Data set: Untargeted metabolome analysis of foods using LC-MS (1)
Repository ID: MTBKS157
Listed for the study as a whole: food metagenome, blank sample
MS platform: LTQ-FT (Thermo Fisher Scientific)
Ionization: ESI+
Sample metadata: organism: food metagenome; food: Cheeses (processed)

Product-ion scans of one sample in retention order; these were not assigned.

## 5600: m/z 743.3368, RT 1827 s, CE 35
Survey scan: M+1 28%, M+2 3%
- VERY STRONG [>60%]: 497.318
- STRONG [25-60%]: 479.298
- MEDIUM [5-25%]: 368.134 / 725.457
- WEAK [<5%]: 594.317

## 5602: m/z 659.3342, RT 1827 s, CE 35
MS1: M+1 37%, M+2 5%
- VERY STRONG [>60%]: 495.166 / 642.428
- STRONG [25-60%]: 478.237 / 512.300 / 641.335
- MEDIUM [5-25%]: 243.220 / 276.209 / 339.247 / 356.248 / 367.091 / 373.141 / 380.943 / 384.183 / 390.245 / 396.221 / 467.392 / 484.348 / 489.283 / 526.323 / 529.229 / 546.311 / 607.279 / 624.368 / 625.386
- WEAK [<5%]: 258.011 / 355.217 / 508.246 / 597.182

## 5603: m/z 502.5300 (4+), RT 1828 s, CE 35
- VERY STRONG [>60%]: 588.356
- MEDIUM [5-25%]: 245.115
- WEAK [<5%]: 579.069

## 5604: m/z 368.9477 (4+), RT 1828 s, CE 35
- VERY STRONG [>60%]: 356.494
- STRONG [25-60%]: 347.134
- MEDIUM [5-25%]: 407.290
- WEAK [<5%]: 408.371 / 485.583

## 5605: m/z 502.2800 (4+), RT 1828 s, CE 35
- VERY STRONG [>60%]: 588.267
- MEDIUM [5-25%]: 245.159 / 1981.964 / 1985.428
- WEAK [<5%]: 578.946

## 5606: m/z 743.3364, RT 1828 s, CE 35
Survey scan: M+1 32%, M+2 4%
- VERY STRONG [>60%]: 497.332
- STRONG [25-60%]: 479.292
- MEDIUM [5-25%]: 368.178 / 725.384

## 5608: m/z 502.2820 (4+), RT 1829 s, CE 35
- VERY STRONG [>60%]: 588.374
- MEDIUM [5-25%]: 245.116
- WEAK [<5%]: 1974.623

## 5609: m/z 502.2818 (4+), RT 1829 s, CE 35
- VERY STRONG [>60%]: 588.258
- MEDIUM [5-25%]: 245.090 / 1972.187 / 1996.096 / 1997.037
- WEAK [<5%]: 1966.224 / 1987.027

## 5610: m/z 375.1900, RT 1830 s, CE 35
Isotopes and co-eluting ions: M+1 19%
- VERY STRONG [>60%]: 244.036
- STRONG [25-60%]: 357.168
- MEDIUM [5-25%]: 216.032 / 226.064 / 358.185
- WEAK [<5%]: 339.205 / 340.198

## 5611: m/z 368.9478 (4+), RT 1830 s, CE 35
- VERY STRONG [>60%]: 356.500
- STRONG [25-60%]: 347.202 / 407.276
- MEDIUM [5-25%]: 408.326

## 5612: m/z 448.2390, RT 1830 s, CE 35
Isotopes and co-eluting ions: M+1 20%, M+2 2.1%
- VERY STRONG [>60%]: 230.085 / 430.280
- STRONG [25-60%]: 431.278
- MEDIUM [5-25%]: 194.982 / 231.110 / 317.140 / 413.242
- WEAK [<5%]: 213.056 / 318.209 / 412.258

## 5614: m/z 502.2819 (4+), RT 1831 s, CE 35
- VERY STRONG [>60%]: 588.364
- MEDIUM [5-25%]: 245.088 / 1989.102
- WEAK [<5%]: 578.998

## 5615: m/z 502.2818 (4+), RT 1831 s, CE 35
- VERY STRONG [>60%]: 588.298
- MEDIUM [5-25%]: 245.104
- WEAK [<5%]: 578.972 / 1994.156

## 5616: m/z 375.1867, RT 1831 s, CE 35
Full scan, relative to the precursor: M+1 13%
- VERY STRONG [>60%]: 244.021
- STRONG [25-60%]: 357.177
- MEDIUM [5-25%]: 216.082 / 226.062 / 358.169
- WEAK [<5%]: 339.227 / 340.165

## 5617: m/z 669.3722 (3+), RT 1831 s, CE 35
- VERY STRONG [>60%]: 881.925
- STRONG [25-60%]: 571.356
- MEDIUM [5-25%]: 245.153 / 588.447 / 647.224 / 759.794 / 872.975 / 882.703 / 1865.373 / 1892.864 / 1999.050
- WEAK [<5%]: 489.209 / 578.949 / 621.033 / 873.710 / 1776.092 / 1929.496 / 1957.459

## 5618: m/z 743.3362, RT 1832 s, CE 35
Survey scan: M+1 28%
- VERY STRONG [>60%]: 479.282 / 497.310
- MEDIUM [5-25%]: 368.197 / 725.358
- WEAK [<5%]: 258.226 / 504.445 / 594.483

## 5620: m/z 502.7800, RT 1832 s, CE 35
- VERY STRONG [>60%]: 245.195
- MEDIUM [5-25%]: 246.225 / 389.338 / 431.965 / 434.501 / 465.851 / 489.252
- WEAK [<5%]: 390.253 / 484.430 / 485.149

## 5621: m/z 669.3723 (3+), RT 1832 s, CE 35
- VERY STRONG [>60%]: 881.915
- STRONG [25-60%]: 571.399 / 588.432
- MEDIUM [5-25%]: 245.126 / 759.822 / 872.954 / 882.707 / 1857.743 / 1973.787
- WEAK [<5%]: 539.402 / 579.187 / 620.643 / 647.151 / 873.696 / 1805.683 / 1988.743

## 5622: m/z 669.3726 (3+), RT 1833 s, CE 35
- VERY STRONG [>60%]: 881.877
- STRONG [25-60%]: 571.389
- MEDIUM [5-25%]: 245.186 / 588.320 / 647.244 / 759.786 / 872.870 / 1926.700 / 1997.773
- WEAK [<5%]: 424.298 / 620.630 / 1968.735 / 1970.668 / 1989.581 / 1994.417 / 1999.073

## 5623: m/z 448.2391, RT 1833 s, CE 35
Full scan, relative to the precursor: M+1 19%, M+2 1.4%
- VERY STRONG [>60%]: 230.036 / 430.275
- STRONG [25-60%]: 431.270
- MEDIUM [5-25%]: 195.061 / 231.114 / 317.151 / 440.146
- WEAK [<5%]: 213.165 / 318.315 / 412.233 / 413.332

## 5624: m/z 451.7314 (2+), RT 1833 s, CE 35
- VERY STRONG [>60%]: 770.463
- MEDIUM [5-25%]: 385.697 / 442.924 / 528.399 / 657.463
- WEAK [<5%]: 393.149 / 433.412 / 434.320 / 460.697

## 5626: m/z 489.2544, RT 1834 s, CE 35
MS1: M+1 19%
- VERY STRONG [>60%]: 247.069 / 342.150
- STRONG [25-60%]: 242.961 / 324.172 / 471.177
- MEDIUM [5-25%]: 148.062 / 229.075 / 244.153 / 296.047 / 453.285 / 472.143
- WEAK [<5%]: 215.123 / 225.219 / 297.223 / 358.285 / 359.229

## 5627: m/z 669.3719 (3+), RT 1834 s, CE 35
- VERY STRONG [>60%]: 881.909
- STRONG [25-60%]: 571.387 / 759.766 / 1953.248
- MEDIUM [5-25%]: 245.132 / 588.387 / 620.484 / 647.467 / 872.881 / 882.678 / 1934.264 / 1979.532 / 1996.021
- WEAK [<5%]: 345.260 / 424.357 / 578.907 / 651.281 / 873.725 / 1899.756 / 1920.335 / 1997.515

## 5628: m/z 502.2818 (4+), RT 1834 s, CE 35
- VERY STRONG [>60%]: 588.464
- MEDIUM [5-25%]: 245.097
- WEAK [<5%]: 578.985 / 587.861 / 1882.144

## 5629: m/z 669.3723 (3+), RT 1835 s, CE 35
- VERY STRONG [>60%]: 881.859
- STRONG [25-60%]: 571.366
- MEDIUM [5-25%]: 245.116 / 588.313 / 759.762 / 872.970 / 1967.696 / 1993.543
- WEAK [<5%]: 345.233 / 424.205 / 620.633 / 647.209 / 652.356

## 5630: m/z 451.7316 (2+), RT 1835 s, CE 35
- VERY STRONG [>60%]: 770.448
- MEDIUM [5-25%]: 393.146 / 434.252 / 442.991 / 657.438 / 771.468
- WEAK [<5%]: 133.100 / 338.289 / 385.818 / 528.425

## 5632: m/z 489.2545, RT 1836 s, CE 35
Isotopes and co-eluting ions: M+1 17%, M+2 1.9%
- VERY STRONG [>60%]: 247.098 / 342.096
- STRONG [25-60%]: 243.010 / 324.062 / 471.126
- MEDIUM [5-25%]: 148.007 / 296.065 / 453.065 / 472.258
- WEAK [<5%]: 215.227 / 224.963 / 229.017 / 244.140 / 245.904 / 297.163

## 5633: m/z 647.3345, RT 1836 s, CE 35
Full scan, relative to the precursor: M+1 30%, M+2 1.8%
- VERY STRONG [>60%]: 629.367
- STRONG [25-60%]: 516.221
- MEDIUM [5-25%]: 411.197 / 429.228 / 430.319 / 448.336 / 498.292 / 611.316 / 612.374 / 630.361
- WEAK [<5%]: 230.126 / 347.305 / 480.295 / 499.206

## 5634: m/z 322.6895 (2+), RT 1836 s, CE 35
- VERY STRONG [>60%]: 452.120
- STRONG [25-60%]: 175.116 / 288.297 / 313.702
- MEDIUM [5-25%]: 305.247 / 314.542 / 339.081 / 401.344 / 424.198
- WEAK [<5%]: 300.033 / 304.597 / 311.030 / 317.097 / 417.522 / 426.079 / 435.168 / 531.460

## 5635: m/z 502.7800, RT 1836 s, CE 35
- VERY STRONG [>60%]: 245.151
- STRONG [25-60%]: 389.359
- MEDIUM [5-25%]: 371.248 / 372.296 / 390.481 / 431.809 / 441.349 / 442.015 / 464.080 / 466.229 / 484.349 / 485.258
- WEAK [<5%]: 246.147 / 271.340 / 491.032 / 494.518
